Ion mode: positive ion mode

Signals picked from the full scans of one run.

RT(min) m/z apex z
11.30 100.018 1.0e1 -
11.31 558.175 1.8e1 -
11.31 532.362 1.0e1 -
11.32 488.251 2.7e1 -
11.32 354.284 1.4e1 -
11.32 102.027 5.1e0 -
11.34 111.988 1.0e1 -
11.35 537.331 1.5e1 -
11.36 102.099 1.3e1 -
11.36 130.012 6.1e0 -
11.37 186.969 2.9e1 -
11.37 114.019 6.6e0 -
11.37 185.999 6.1e0 -
11.38 115.966 2.2e1 -
11.38 145.960 1.0e1 -
11.39 113.019 2.0e1 -
11.39 452.248 1.9e1 -
11.39 130.973 1.4e1 -
11.40 580.288 2.3e1 -
11.40 521.634 6.1e0 -
11.41 635.200 2.0e1 -
11.41 523.288 1.6e1 -
11.41 142.963 9.1e0 -
11.41 471.140 7.1e0 -
11.41 523.521 7.0e0 -
11.42 101.013 6.1e0 -
11.42 144.986 8.3e0 -
11.42 109.526 4.1e0 -
11.43 186.977 2.6e1 -
11.43 241.890 1.8e1 -
11.43 488.261 1.8e1 -
11.43 561.279 1.7e1 -
11.44 158.007 9.5e0 -
11.44 288.644 9.1e0 -
11.45 139.993 3.3e1 -
11.47 112.521 1.7e1 -
11.47 470.230 1.2e1 -
11.47 619.253 1.1e1 -
11.48 100.512 3.6e1 -
11.48 261.230 3.0e1 -
11.48 102.133 6.1e0 -
11.48 143.963 2.7e1 -
11.48 497.320 2.6e1 -
11.48 568.236 2.4e1 -
11.48 571.249 1.3e1 -
11.48 632.186 1.0e1 -
11.48 114.019 5.1e0 -
11.50 155.002 3.2e1 -
11.50 580.310 1.0e1 -
11.51 182.982 3.6e1 -
11.53 538.322 2.6e1 -
11.53 102.097 1.7e1 -
11.53 101.510 7.1e0 -
11.53 141.003 1.9e1 -
11.53 569.247 1.3e1 -
11.55 532.359 3.3e1 -
11.55 337.281 3.0e1 -
11.55 354.276 2.4e1 -
11.55 158.000 9.1e0 -
11.55 287.637 9.1e0 -
11.55 171.992 8.1e0 -
11.55 660.118 4.1e0 -
11.57 159.973 1.2e1 -
11.57 279.245 1.0e1 -
11.58 507.269 1.5e1 -
11.58 156.990 7.1e0 -
11.59 470.251 1.4e1 -
11.59 334.251 8.1e0 -
11.59 145.931 4.4e0 -
11.59 480.305 1.2e1 -
11.59 102.031 6.1e0 -
11.60 158.968 3.9e1 -
11.60 102.093 1.2e1 -
11.60 109.520 4.1e0 -
11.61 139.992 3.4e1 -
11.61 537.319 2.7e1 -
11.61 149.964 7.1e0 -
11.61 139.025 4.1e0 -
11.62 102.097 1.5e1 -
11.62 275.202 5.1e0 -
11.63 139.996 3.9e1 -
11.64 580.291 1.3e1 -
11.64 117.965 1.1e1 -
11.64 112.964 7.3e0 -
11.64 261.227 2.3e1 -
11.64 223.992 1.7e1 -
11.64 100.014 1.5e1 -
11.64 288.645 5.1e0 -
11.65 112.517 2.1e1 -
11.65 179.013 5.1e0 -
11.66 532.359 2.2e1 -
11.67 113.021 1.6e1 -
11.67 523.293 1.5e1 -
11.67 125.966 6.1e0 -
11.68 542.304 7.1e0 -
11.68 113.517 4.1e0 -
11.70 137.974 1.1e1 -
11.70 171.991 7.1e0 -
11.71 489.274 3.1e1 -
11.73 279.235 2.6e1 -
11.75 102.094 1.1e1 -
11.75 433.244 5.1e0 -
11.75 115.969 2.7e1 -
11.75 156.996 1.1e1 -
11.77 245.884 8.1e0 -
11.77 508.311 7.1e0 -
11.78 114.976 4.6e0 -
11.79 158.963 2.6e1 -
11.79 112.521 2.2e1 -
11.79 110.520 6.1e0 -
11.79 107.075 6.1e0 -
11.80 130.968 1.7e1 -
11.80 125.967 9.1e0 -
11.81 522.295 2.2e1 -
11.81 124.961 7.1e0 -
11.82 128.957 2.2e1 -
11.82 140.963 1.4e1 -
11.82 101.013 7.1e0 -
11.82 137.960 4.3e0 -
11.83 111.524 3.1e1 -
11.83 112.964 1.0e1 -
11.83 100.962 5.1e0 -
11.85 158.967 2.8e1 -
11.85 145.963 1.5e1 -
11.85 507.286 1.4e1 -
11.85 313.909 5.1e0 -
11.86 201.013 1.6e1 -
11.86 496.339 2.0e1 -
11.86 101.072 1.2e1 -
11.86 111.986 1.1e1 -
11.87 433.242 1.3e1 -
11.88 143.965 3.4e1 -
11.88 154.000 5.1e0 -
11.90 528.426 2.5e1 -
11.90 153.969 6.1e0 -
11.91 279.244 2.1e1 -
11.91 100.965 6.0e0 -
11.92 144.995 6.1e0 -
11.92 102.031 5.1e0 -
11.92 616.482 6.1e0 -
11.93 322.301 1.7e1 -
11.93 291.261 1.5e1 -
11.93 256.915 5.1e0 -
11.94 186.001 1.0e1 -
11.94 468.393 9.1e0 -
11.94 186.999 9.0e0 -
11.94 497.345 8.1e0 -
11.94 403.307 5.1e0 -
11.94 166.989 4.3e0 -
11.95 379.319 4.3e1 -
11.95 410.352 3.7e1 -
11.95 126.967 5.1e0 -
11.95 101.512 5.1e0 -
11.96 114.021 8.1e0 -
11.96 112.969 7.1e0 -
11.96 107.072 6.1e0 -
11.97 110.022 4.2e1 -
11.97 184.986 3.9e1 1
11.97 366.332 3.8e1 -
11.97 423.338 2.1e1 -
11.97 367.328 1.4e1 -
11.98 380.338 3.5e1 -
11.98 101.508 1.2e1 -
11.98 109.524 5.2e0 -
11.99 366.328 4.3e1 -
11.99 115.969 3.3e1 -
11.99 425.372 1.4e1 -
12.00 579.308 2.0e1 -
12.00 128.955 1.9e1 -
12.00 165.993 1.7e1 -
12.00 125.971 1.0e1 -
12.01 101.074 1.1e1 -
12.01 144.994 7.1e0 -
12.01 253.055 5.1e0 -
12.02 349.301 1.3e1 -
12.02 467.365 9.1e0 -
12.02 393.333 1.1e1 -
12.02 354.937 5.0e0 -
12.03 101.013 8.1e0 -
12.03 465.273 5.1e0 -
12.03 102.511 4.7e0 -
12.04 114.016 5.8e0 -
12.04 100.965 4.1e0 -
12.05 110.523 1.1e1 -
12.05 322.308 1.0e1 -
12.06 100.513 4.2e1 -
12.06 138.980 1.0e1 -
12.07 145.960 1.4e1 -
12.07 142.963 9.2e0 -
12.08 143.968 2.9e1 -
12.08 489.348 1.4e1 -
12.08 258.906 8.0e0 -
12.08 396.351 2.2e1 -
12.08 154.969 1.5e1 -
12.09 158.970 3.3e1 -
12.09 410.355 2.9e1 -
12.09 241.888 2.2e1 -
12.10 262.143 1.1e1 -
12.10 151.987 4.5e0 -
12.11 286.918 7.1e0 -
12.12 313.911 9.1e0 -
12.13 154.998 2.6e1 -
12.13 498.392 1.9e1 -
12.13 468.405 1.4e1 -
12.13 533.367 9.1e0 -
12.13 381.340 6.6e0 -
12.13 102.091 9.1e0 -
12.13 101.010 6.1e0 -
12.14 141.002 2.3e1 -
12.14 130.971 1.7e1 -
12.15 440.361 3.8e1 -
12.15 112.521 2.0e1 -
12.15 101.509 8.3e0 -
12.15 597.345 8.1e0 -
12.16 125.972 1.1e1 -
12.18 401.297 4.1e1 -
12.18 532.400 5.1e0 -
12.19 366.332 3.1e1 -
12.19 445.321 2.5e1 -
12.19 258.909 9.1e0 -
12.20 110.526 7.1e0 -
12.20 130.013 6.1e0 -
12.22 184.991 4.0e1 -
12.24 158.968 3.3e1 -
12.24 101.510 7.1e0 -
12.24 188.983 6.1e0 -
12.24 100.014 1.7e1 -
12.24 128.957 1.5e1 -
12.24 108.973 6.1e0 -
12.24 151.986 6.1e0 -
12.25 142.992 1.3e1 -
12.26 140.957 1.3e1 -
12.27 102.512 5.1e0 -
12.28 130.973 1.2e1 -
12.29 497.348 3.6e1 -
12.30 223.993 1.9e1 -
12.30 154.973 1.9e1 -
12.30 205.205 7.9e0 -
12.31 111.977 1.0e1 -
12.31 459.337 8.1e0 -
12.32 125.970 1.1e1 -
12.32 354.933 6.1e0 -
12.33 155.007 1.1e1 -
12.34 109.028 4.1e0 -
12.35 158.963 1.9e1 -
12.35 153.960 8.1e0 -
12.35 639.174 5.1e0 -
12.36 145.963 1.3e1 -
12.36 102.093 9.8e0 -
12.37 101.010 8.1e0 -
12.37 100.967 7.0e0 -
12.37 113.517 5.1e0 -
12.38 100.016 1.6e1 -
12.38 140.959 1.4e1 -
12.39 154.973 1.9e1 -
12.39 102.509 6.1e0 -
12.40 117.964 1.3e1 -
12.41 110.022 3.6e1 -
12.41 140.998 2.7e1 -
12.41 130.975 1.4e1 -
12.41 143.965 3.8e1 -
12.41 101.515 6.9e0 -
12.41 182.194 5.1e0 -
12.42 165.994 2.3e1 -
12.42 128.957 1.5e1 -
12.43 512.423 1.3e1 -
12.44 182.976 4.5e1 -
12.44 186.979 3.9e1 -
12.45 101.509 1.2e1 -
12.46 101.077 1.7e1 -
12.46 167.988 6.1e0 -
12.46 111.523 4.2e1 -
12.46 158.969 3.8e1 -
12.48 110.021 3.1e1 -
12.48 130.968 9.1e0 -
12.48 113.518 7.2e0 -
12.48 517.375 6.1e0 -
12.48 108.024 4.1e0 -
12.50 154.968 1.6e1 -
12.50 102.037 7.1e0 -
12.51 223.992 1.9e1 -
12.52 149.032 2.2e1 -
12.52 102.132 1.1e1 -
12.52 201.017 1.4e1 -
12.53 128.951 1.2e1 -
12.55 138.989 1.1e1 -
12.55 112.975 7.1e0 -
12.56 112.522 2.4e1 -
12.56 286.908 5.1e0 -
12.57 115.967 2.9e1 -
12.57 161.979 7.1e0 -
12.57 522.368 3.7e1 -
12.57 155.002 1.9e1 -
12.57 517.380 1.2e1 -
12.57 100.960 8.1e0 -
12.58 184.993 4.0e1 -
12.60 112.519 2.4e1 -
12.61 143.963 3.8e1 -
12.61 137.972 1.3e1 -
12.61 185.992 9.6e0 -
12.62 556.460 1.2e1 -
12.62 102.098 1.2e1 -
12.63 241.887 2.3e1 -
12.63 155.969 6.1e0 -
12.63 141.001 3.2e1 -
12.63 115.970 2.9e1 -
12.64 165.991 2.5e1 -
12.64 140.958 1.9e1 -
12.64 112.962 6.1e0 -
12.65 143.966 4.2e1 -
12.66 522.367 3.2e1 -
12.66 149.031 2.5e1 -
12.66 241.891 2.4e1 -
12.66 101.073 2.2e1 -
12.66 155.001 1.8e1 -
12.66 117.962 1.2e1 -
12.67 110.024 3.1e1 -
12.67 158.976 2.1e1 -
12.67 243.892 2.1e1 -
12.68 337.283 3.6e1 -
12.68 279.175 6.1e0 -
12.68 154.967 1.8e1 -
12.69 125.969 1.1e1 -
12.69 279.163 9.1e0 -
12.70 108.971 5.1e0 -
12.71 184.989 4.5e1 -
12.71 142.992 1.3e1 -
12.71 563.193 7.1e0 -
12.72 111.524 4.1e1 -
12.72 147.961 4.1e0 -
12.73 429.327 2.6e1 -
12.73 101.013 7.1e0 -
12.73 433.256 5.1e0 -
12.74 407.347 1.5e1 -
12.74 109.024 5.1e0 -
12.76 183.969 6.1e0 -
12.76 108.024 6.1e0 -
12.76 565.231 5.1e0 -
12.77 241.894 2.4e1 -
12.77 335.266 6.1e0 -
12.78 182.971 4.2e1 -
12.78 165.989 2.0e1 -
12.78 109.520 7.3e0 -
12.79 100.013 1.4e1 -
12.80 140.997 3.0e1 -
12.81 128.956 1.3e1 -
12.81 114.015 8.1e0 -
12.81 158.007 4.1e0 -
12.82 137.968 1.5e1 -
12.82 512.429 1.1e1 -
12.83 223.997 2.2e1 -
12.83 473.339 1.3e1 -
12.83 153.994 6.6e0 -
12.84 174.963 1.2e1 -
12.84 258.898 7.1e0 -
12.85 142.991 1.5e1 -
12.85 111.523 4.1e1 -
12.86 145.960 1.8e1 -
12.86 183.985 9.1e0 -
12.87 140.960 1.7e1 -
12.90 165.992 2.4e1 -
12.90 138.975 1.1e1 -
12.90 531.272 5.1e0 -
12.91 182.981 3.9e1 -
12.91 140.997 3.0e1 -
12.91 101.007 6.1e0 -
12.92 102.097 1.2e1 -
12.93 113.971 3.0e1 -
12.93 101.072 1.1e1 -
12.93 156.994 1.0e1 -
12.94 113.968 3.6e1 -
12.95 124.964 1.7e1 -
12.95 128.961 1.3e1 -
12.96 117.968 1.3e1 -
12.96 101.509 8.1e0 -
12.96 103.966 4.4e0 -
12.96 186.989 2.8e1 -
12.96 158.968 1.9e1 -
12.96 108.021 4.3e0 -
12.97 181.982 5.8e0 -
12.98 184.989 3.9e1 -
12.98 102.137 8.8e0 -
12.98 130.971 7.1e0 -
12.99 100.014 2.0e1 -
13.00 161.978 5.1e0 -
13.01 711.471 6.1e0 -
13.01 110.022 3.4e1 -
13.01 338.287 6.1e0 -
13.03 102.130 1.3e1 -
13.03 126.977 7.1e0 -
13.03 108.967 6.2e0 -
13.03 895.529 5.4e0 -
13.03 108.025 5.1e0 -
13.03 608.603 4.1e0 -
13.05 260.902 5.1e0 -
13.06 112.521 3.1e1 -
13.06 245.886 1.6e1 -
13.06 152.986 4.1e0 -
13.07 113.019 3.0e1 -
13.07 145.965 2.0e1 -
